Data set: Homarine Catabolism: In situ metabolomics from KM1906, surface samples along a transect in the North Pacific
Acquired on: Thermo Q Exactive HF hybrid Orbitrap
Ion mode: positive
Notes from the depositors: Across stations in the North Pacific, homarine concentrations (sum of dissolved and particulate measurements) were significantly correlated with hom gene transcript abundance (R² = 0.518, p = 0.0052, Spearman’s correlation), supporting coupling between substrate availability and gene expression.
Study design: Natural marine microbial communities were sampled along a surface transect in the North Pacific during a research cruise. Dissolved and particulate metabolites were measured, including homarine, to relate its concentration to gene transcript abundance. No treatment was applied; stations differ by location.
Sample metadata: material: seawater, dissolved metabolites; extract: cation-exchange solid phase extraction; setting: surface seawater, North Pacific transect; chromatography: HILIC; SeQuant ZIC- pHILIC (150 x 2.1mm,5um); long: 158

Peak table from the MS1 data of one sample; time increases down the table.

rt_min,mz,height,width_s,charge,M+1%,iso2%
7.00,97.065,2.0e4,60,-,-,-
7.00,77.073,2.0e4,19,-,-,-
7.00,149.014,1.6e4,6,-,-,-
7.00,189.149,1.6e4,10,-,-,-
7.02,112.051,6.5e4,33,-,-,-
7.02,114.055,2.5e4,24,-,-,-
7.02,116.045,2.5e4,15,-,-,-
7.02,71.069,2.1e4,9,-,-,-
7.02,142.086,2.0e4,52,-,-,-
7.02,142.004,1.7e4,38,-,-,-
7.04,139.050,5.2e4,25,-,-,-
7.04,93.041,4.8e4,42,-,-,-
7.04,178.123,2.4e4,18,-,-,-
7.04,157.170,1.8e4,52,-,-,-
7.04,493.327,1.8e4,10,-,-,-
7.04,251.985,1.7e4,69,-,-,-
7.04,160.133,1.6e4,6,-,-,-
7.04,226.107,1.5e4,20,-,-,-
7.05,208.181,2.4e4,47,-,-,-
7.05,126.066,2.3e4,38,-,-,-
7.05,100.040,2.2e4,46,-,-,-
7.05,109.102,2.0e4,12,-,-,-
7.05,73.040,1.7e4,14,-,-,-
7.05,401.887,1.6e4,9,-,-,-
7.05,124.027,1.6e4,7,-,-,-
7.07,154.050,5.0e4,28,-,-,-
7.07,93.045,3.0e4,88,-,-,-
7.07,99.025,2.2e4,21,-,-,-
7.07,171.074,2.0e4,4,-,-,-
7.07,126.092,1.8e4,55,-,-,-
7.08,157.097,2.5e4,25,-,-,-
7.08,244.118,2.1e4,24,-,-,-
7.08,425.267,2.0e4,8,-,-,-
7.08,158.075,2.0e4,7,-,-,-
7.08,151.097,1.9e4,9,-,-,-
7.08,268.155,1.7e4,10,-,-,-
7.10,172.097,3.7e4,43,-,-,-
7.10,101.071,3.5e4,63,-,-,-
7.10,200.968,2.0e4,57,-,-,-
7.10,164.981,1.8e4,5,-,-,-
7.10,88.096,1.5e4,15,-,-,-
7.10,65.027,1.4e4,12,-,-,-
7.11,202.144,1.7e4,7,-,-,-
7.11,184.038,1.6e4,18,-,-,-
7.13,216.095,4.7e4,37,-,-,-
7.13,75.094,2.3e4,9,-,-,-
7.13,243.207,2.0e4,7,-,-,-
7.13,137.107,1.8e4,6,-,-,-
7.13,71.050,1.6e4,9,-,-,-
7.13,113.079,1.5e4,15,-,-,-
7.14,77.039,3.0e4,12,-,-,-
7.14,101.060,1.7e4,16,-,-,-
7.14,169.122,1.5e4,21,-,-,-
7.16,199.127,4.6e4,8,-,-,-
7.16,330.264,2.4e4,25,-,-,-
7.17,98.091,4.5e4,5,-,-,-
7.17,96.056,3.0e4,9,-,-,-
7.17,187.126,2.7e4,100,-,-,-
7.17,478.866,2.4e4,12,-,-,-
7.19,174.113,2.5e4,9,-,-,-
7.19,147.080,2.4e4,50,-,-,-
7.19,322.910,2.3e4,11,-,-,-
7.19,167.107,2.1e4,15,-,-,-
7.19,166.975,2.1e4,5,-,-,-
7.20,148.034,2.8e4,5,-,-,-
7.20,154.086,2.8e4,14,-,-,-
7.20,156.991,2.3e4,7,-,-,-
7.20,128.071,2.0e4,48,-,-,-
7.22,108.081,2.8e4,13,-,-,-
7.23,256.166,4.6e4,11,-,-,-
7.23,135.011,2.6e4,6,-,-,-
7.23,230.085,2.2e4,16,-,-,-
7.23,123.935,1.8e4,5,-,-,-
7.25,103.087,5.6e4,7,-,-,-
7.25,115.948,4.7e4,17,-,-,-
7.25,229.072,4.1e4,73,-,-,-
7.25,118.420,3.2e4,5,-,-,-
7.25,150.965,2.4e4,8,-,-,-
7.26,474.894,3.5e4,8,-,-,-
7.26,193.095,3.0e4,33,-,-,-
7.26,360.181,2.8e4,21,-,-,-
7.26,234.918,2.5e4,12,-,-,-
7.28,382.877,3.3e4,11,-,-,-
7.28,68.050,2.9e4,7,-,-,-
7.29,260.151,5.3e4,29,-,-,-
7.29,123.041,4.0e4,20,-,-,-
7.29,171.138,3.4e4,21,-,-,-
7.29,239.026,2.9e4,11,-,-,-
7.29,313.176,2.7e4,11,-,-,-
7.29,73.085,2.6e4,102,-,-,-
7.29,288.290,2.4e4,7,-,-,-
7.31,94.066,6.5e4,12,-,-,-
7.31,354.099,4.2e4,10,-,-,-
7.32,73.077,6.3e4,173,-,-,-
7.32,163.001,4.5e4,15,-,-,-
7.32,69.045,3.8e4,15,-,-,-
7.32,112.087,3.4e4,36,-,-,-
7.34,250.051,5.9e4,74,-,-,-
7.34,90.916,3.4e4,4,-,-,-
7.34,124.003,3.3e4,5,-,-,-
7.35,180.381,5.4e4,14,-,-,-
7.35,118.019,5.1e4,9,-,-,-
7.35,193.002,4.7e4,24,-,-,-
7.35,107.967,4.2e4,18,-,-,-
7.35,106.053,3.2e4,7,-,-,-
7.37,424.264,7.0e4,39,-,-,-
7.37,227.272,6.1e4,14,-,-,-
7.37,335.978,5.4e4,29,-,-,-
7.37,136.994,5.4e4,19,-,-,-
7.37,401.887,3.2e4,7,-,-,-
7.37,60.058,3.2e4,16,-,-,-
7.38,118.421,6.0e4,7,-,-,-
7.38,82.053,5.2e4,24,-,-,-
7.38,212.033,4.8e4,16,-,-,-
7.38,206.140,4.7e4,42,-,-,-
7.38,116.071,3.7e4,7,-,-,-
7.40,175.072,5.8e4,24,-,-,-
7.40,136.097,5.0e4,13,-,-,-
7.40,181.646,4.9e4,14,-,-,-
7.40,112.096,4.8e4,23,-,-,-
7.41,140.959,5.4e4,19,-,-,-
7.41,329.280,4.8e4,53,-,-,-
7.41,101.071,4.6e4,25,-,-,-
7.41,355.369,3.8e4,4,-,-,-
7.43,235.081,5.3e4,24,-,-,-
7.43,222.112,4.5e4,17,-,-,-
7.43,300.885,3.9e4,21,-,-,-
7.43,144.077,3.6e4,22,-,-,-
7.44,260.151,4.3e4,60,-,-,-
7.44,102.055,3.9e4,17,-,-,-
7.44,150.965,3.4e4,10,-,-,-
7.46,177.055,5.7e4,18,-,-,-
7.46,256.264,5.7e4,20,-,-,-
7.46,273.127,4.5e4,111,-,-,-
7.46,144.138,4.4e4,35,-,-,-
7.46,98.090,4.1e4,6,-,-,-
7.47,227.274,5.5e4,9,-,-,-
7.47,436.342,3.9e4,19,-,-,-
7.47,213.094,3.5e4,25,-,-,-
7.49,215.088,5.1e4,10,-,-,-
7.49,190.050,5.0e4,26,-,-,-
7.49,186.953,4.2e4,61,-,-,-
7.49,62.073,3.9e4,11,-,-,-
7.50,257.153,6.8e4,15,-,-,-
7.50,139.988,5.3e4,59,-,-,-
7.50,89.080,3.4e4,36,-,-,-
7.52,240.952,4.1e4,20,-,-,-
7.52,193.095,3.4e4,44,-,-,-
7.54,369.135,5.4e4,10,-,-,-
7.54,142.123,4.3e4,13,-,-,-
7.54,172.097,3.8e4,42,-,-,-
7.54,118.181,3.5e4,8,-,-,-
7.54,177.063,2.9e4,6,-,-,-
7.55,430.058,6.3e4,10,-,-,-
7.55,212.212,6.0e4,17,-,-,-
7.55,313.996,5.9e4,118,-,-,-
7.55,256.166,4.4e4,14,-,-,-
7.55,105.045,4.2e4,28,-,-,-
7.55,156.150,2.7e4,28,-,-,-
7.57,103.087,4.5e4,101,-,-,-
7.57,126.066,3.6e4,8,-,-,-
7.57,258.962,3.5e4,12,-,-,-
7.58,251.991,6.0e4,35,-,-,-
7.58,392.288,4.7e4,63,-,-,-
7.58,242.046,4.0e4,12,-,-,-
7.58,357.099,2.5e4,21,-,-,-
7.60,354.051,6.3e4,105,-,-,-
7.60,204.123,5.1e4,23,-,-,-
7.60,199.127,4.6e4,10,-,-,-
7.60,399.109,4.1e4,32,-,-,-
7.63,116.035,6.1e4,19,-,-,-
7.63,492.324,5.0e4,19,-,-,-
7.63,98.091,3.4e4,12,-,-,-
7.64,98.024,5.4e4,19,-,-,-
7.64,138.136,3.7e4,7,-,-,-
7.64,315.301,3.2e4,38,-,-,-
7.64,98.985,2.8e4,125,-,-,-
7.64,140.107,2.6e4,37,-,-,-
7.64,77.039,2.4e4,8,-,-,-
7.64,168.063,2.4e4,13,-,-,-
7.64,536.166,2.3e4,29,-,-,-
7.64,182.081,2.3e4,20,-,-,-
7.66,414.951,5.2e4,12,-,-,-
7.66,329.280,4.0e4,48,-,-,-
7.66,285.200,2.8e4,25,-,-,-
7.66,148.039,2.1e4,77,-,-,-
7.67,100.051,3.0e4,16,-,-,-
7.67,116.127,2.7e4,69,-,-,-
7.67,117.139,2.6e4,19,-,-,-
7.67,68.050,1.8e4,35,-,-,-
7.69,199.169,2.5e4,16,-,-,-
7.69,268.155,1.9e4,8,-,-,-
7.69,157.170,1.8e4,38,-,-,-
7.69,145.986,1.6e4,8,-,-,-
7.70,88.051,4.0e4,35,-,-,-
7.70,216.067,3.1e4,45,-,-,-
7.70,125.082,2.2e4,25,-,-,-
7.70,244.264,1.7e4,21,-,-,-
7.72,332.186,2.4e4,70,-,-,-
7.72,99.092,2.3e4,26,-,-,-
7.72,97.051,2.3e4,19,-,-,-
7.72,128.107,2.0e4,71,-,-,-
7.72,98.061,2.0e4,12,-,-,-
7.74,96.056,6.1e4,15,-,-,-
7.74,120.056,5.4e4,12,-,-,-
7.74,156.138,3.8e4,64,-,-,-
7.74,84.057,3.5e4,25,-,-,-
7.74,107.061,3.1e4,20,-,-,-
7.74,113.046,2.6e4,9,-,-,-
7.74,71.069,2.3e4,12,-,-,-
7.74,70.041,2.2e4,18,-,-,-
7.74,135.067,1.6e4,5,-,-,-
7.74,115.087,1.5e4,4,-,-,-
7.74,140.082,1.4e4,7,-,-,-
7.75,97.040,6.8e4,16,-,-,-
7.75,142.080,2.9e4,7,-,-,-
7.75,137.130,2.1e4,14,-,-,-
7.75,142.086,1.6e4,9,-,-,-
7.77,133.134,4.1e4,33,-,-,-
7.77,178.986,3.0e4,17,-,-,-
7.77,84.081,2.5e4,15,-,-,-
7.77,318.028,2.2e4,85,-,-,-
7.77,108.081,1.9e4,22,-,-,-
7.77,125.035,1.6e4,26,-,-,-
7.78,138.137,6.3e4,17,-,-,-
7.78,96.045,5.4e4,19,-,-,-
7.78,167.107,2.0e4,56,-,-,-
7.78,152.071,1.9e4,17,-,-,-
7.78,188.128,1.9e4,34,-,-,-
7.78,95.019,1.7e4,42,-,-,-
7.78,108.045,1.6e4,5,-,-,-
7.78,273.076,1.4e4,9,-,-,-
7.80,93.138,5.2e4,28,-,-,-
7.80,231.134,3.8e4,20,-,-,-
7.80,158.081,2.6e4,23,-,-,-
7.80,142.061,2.2e4,15,-,-,-
7.80,313.176,1.8e4,50,-,-,-
7.80,243.207,1.5e4,31,-,-,-
7.81,295.058,2.5e4,11,-,-,-
7.81,288.290,2.3e4,16,-,-,-
7.81,186.185,2.0e4,100,-,-,-
7.81,342.107,1.9e4,55,-,-,-
7.81,132.066,1.9e4,22,-,-,-
7.81,165.139,1.8e4,18,-,-,-
7.81,129.102,1.8e4,15,-,-,-
7.81,113.035,1.7e4,14,-,-,-
7.81,114.067,1.6e4,11,-,-,-
7.83,111.044,6.6e4,22,-,-,-
7.83,117.111,2.0e4,17,-,-,-
7.83,105.070,1.7e4,8,-,-,-
7.83,239.128,1.6e4,23,-,-,-
7.83,126.128,1.6e4,41,-,-,-
7.83,229.118,1.6e4,11,-,-,-
7.83,141.983,1.5e4,14,-,-,-
7.83,447.348,1.4e4,6,-,-,-
7.85,191.139,3.5e4,18,-,-,-
7.85,141.034,3.4e4,20,-,-,-
7.85,262.144,1.4e4,18,-,-,-
7.86,279.903,1.8e4,11,-,-,-
7.86,289.249,1.8e4,31,-,-,-
7.86,135.055,1.7e4,17,-,-,-
7.86,144.081,1.7e4,34,-,-,-
7.86,114.055,1.6e4,25,-,-,-
7.86,180.982,1.4e4,8,-,-,-
7.88,140.082,1.5e4,23,-,-,-
7.88,209.013,1.5e4,6,-,-,-
7.89,168.946,4.5e4,72,-,-,-
7.89,230.175,1.4e4,15,-,-,-
7.91,140.034,7.2e4,20,-,-,-
7.91,282.134,2.9e4,21,-,-,-
7.91,117.066,1.8e4,14,-,-,-
7.91,228.123,1.6e4,13,-,-,-
7.91,537.166,1.4e4,7,-,-,-
7.92,142.004,1.9e4,39,-,-,-
7.92,110.060,1.6e4,29,-,-,-
7.92,126.075,1.5e4,28,-,-,-
7.94,208.170,1.4e4,9,-,-,-
7.95,112.040,1.6e4,19,-,-,-
7.95,388.212,1.4e4,7,-,-,-
7.97,109.040,4.0e4,19,-,-,-
7.97,158.137,1.9e4,74,-,-,-
7.97,154.086,1.5e4,43,-,-,-
7.99,252.080,2.0e4,21,-,-,-
8.00,202.108,1.9e4,25,-,-,-
8.00,302.306,1.4e4,6,-,-,-
8.02,230.065,1.6e4,24,-,-,-
8.03,166.975,2.5e4,41,-,-,-
8.03,169.122,1.9e4,21,-,-,-
8.03,198.128,1.8e4,38,-,-,-
8.03,181.122,1.5e4,14,-,-,-
8.05,445.165,2.2e4,92,-,-,-
8.05,86.035,2.0e4,18,-,-,-
8.05,286.213,1.7e4,17,-,-,-
8.05,319.055,1.6e4,29,-,-,-
8.05,165.139,1.4e4,23,-,-,-
8.06,191.111,5.3e4,163,-,-,-
8.06,230.098,1.9e4,20,-,-,-
8.08,188.027,2.7e4,38,-,-,-
8.08,159.077,2.6e4,21,-,-,-
8.08,227.272,1.7e4,15,-,-,-
8.08,170.154,1.7e4,26,-,-,-
8.11,356.881,5.6e4,75,-,-,-
8.11,212.033,4.5e4,48,-,-,-
8.13,256.059,2.8e4,35,-,-,-
8.13,279.903,1.7e4,23,-,-,-
8.14,210.930,1.6e4,17,-,-,-
8.16,142.080,3.7e4,10,-,-,-
8.16,234.918,3.0e4,44,-,-,-
8.16,378.863,2.4e4,38,-,-,-
8.16,416.847,2.1e4,34,-,-,-
8.16,80.948,2.0e4,32,-,-,-
8.16,268.155,1.7e4,20,-,-,-
8.16,280.900,1.6e4,26,-,-,-
8.17,300.885,3.7e4,47,-,-,-
8.17,168.158,2.0e4,62,-,-,-
8.17,430.025,1.7e4,28,-,-,-
8.17,252.144,1.4e4,10,-,-,-
8.19,160.181,1.5e4,12,-,-,-
8.21,338.870,2.6e4,23,-,-,-
8.21,141.051,1.8e4,27,-,-,-
8.21,227.268,1.8e4,8,-,-,-
8.21,422.870,1.8e4,9,-,-,-
8.21,155.107,1.6e4,9,-,-,-
8.24,402.885,1.9e4,35,-,-,-
8.24,170.118,1.7e4,27,-,-,-
8.24,209.013,1.6e4,24,-,-,-
8.24,262.238,1.4e4,8,-,-,-
8.27,234.185,3.4e4,69,-,-,-
8.27,288.290,2.3e4,15,-,-,-
8.27,162.929,1.6e4,19,-,-,-
8.29,117.066,6.9e4,21,-,-,-
8.29,163.050,2.1e4,22,-,-,-
8.30,122.072,2.1e4,28,-,-,-
8.30,174.994,1.5e4,17,-,-,-
8.32,176.139,6.2e4,5,-,-,-
8.32,130.123,1.9e4,40,-,-,-
8.32,284.295,1.9e4,41,-,-,-
8.32,97.065,1.9e4,53,-,-,-
8.32,438.380,1.4e4,7,-,-,-
8.33,185.092,3.2e4,16,-,-,-
8.33,171.138,2.8e4,43,-,-,-
8.33,68.050,1.8e4,57,-,-,-
8.33,141.955,1.7e4,21,-,-,-
8.35,166.050,3.6e4,80,-,-,-
8.35,105.068,2.1e4,34,-,-,-
8.35,223.116,2.0e4,17,-,-,-
8.35,441.889,1.5e4,15,-,-,-
8.35,289.249,1.5e4,16,-,-,-
8.35,127.075,1.5e4,12,-,-,-
8.35,207.049,1.4e4,14,-,-,-
8.36,439.891,2.2e4,17,-,-,-
8.36,227.267,2.2e4,76,-,-,-
8.36,117.111,1.9e4,17,-,-,-
8.36,395.920,1.9e4,30,-,-,-
8.36,216.160,1.7e4,24,-,-,-
8.36,266.181,1.4e4,24,-,-,-
8.38,168.066,2.0e4,35,-,-,-
8.38,188.128,1.4e4,8,-,-,-
8.39,134.081,2.9e4,20,-,-,-
8.39,147.973,2.8e4,19,-,-,-
8.39,142.869,1.8e4,10,-,-,-
8.39,422.845,1.8e4,16,-,-,-
8.39,164.971,1.6e4,12,-,-,-
8.39,285.145,1.6e4,12,-,-,-
8.41,149.971,2.9e4,20,-,-,-
8.41,411.056,1.9e4,4,-,-,-
8.42,120.056,4.6e4,18,-,-,-
8.42,69.045,4.5e4,22,-,-,-
8.42,142.080,2.6e4,8,-,-,-
8.42,144.081,2.1e4,27,-,-,-
8.42,121.040,1.7e4,12,-,-,-
8.44,96.045,6.9e4,22,-,-,-
8.44,96.056,6.6e4,13,-,-,-
8.44,85.051,4.3e4,8,-,-,-
8.44,123.056,3.5e4,15,-,-,-
8.44,148.112,2.6e4,19,-,-,-
8.44,186.197,2.5e4,46,-,-,-
8.44,135.067,2.1e4,5,-,-,-
8.44,174.039,1.9e4,8,-,-,-
8.44,176.039,1.8e4,23,-,-,-
8.44,126.075,1.5e4,18,-,-,-
8.44,169.122,1.5e4,14,-,-,-
8.44,213.107,1.5e4,19,-,-,-
8.46,218.063,4.4e4,23,-,-,-
8.46,167.922,3.8e4,24,-,-,-
8.46,228.143,3.3e4,18,-,-,-
8.46,225.087,2.5e4,19,-,-,-
8.46,188.032,2.1e4,60,-,-,-
8.46,140.871,2.1e4,20,-,-,-
8.47,156.052,6.5e4,21,-,-,-
8.47,258.118,5.2e4,20,-,-,-
8.47,193.010,4.9e4,25,-,-,-
8.47,107.050,4.9e4,29,-,-,-
8.47,335.986,4.7e4,20,-,-,-
8.47,185.067,4.4e4,21,-,-,-
8.47,113.033,3.6e4,16,-,-,-
8.47,360.181,2.4e4,20,-,-,-
8.47,216.107,2.3e4,22,-,-,-
8.47,185.076,2.3e4,20,-,-,-
8.47,105.034,1.7e4,49,-,-,-
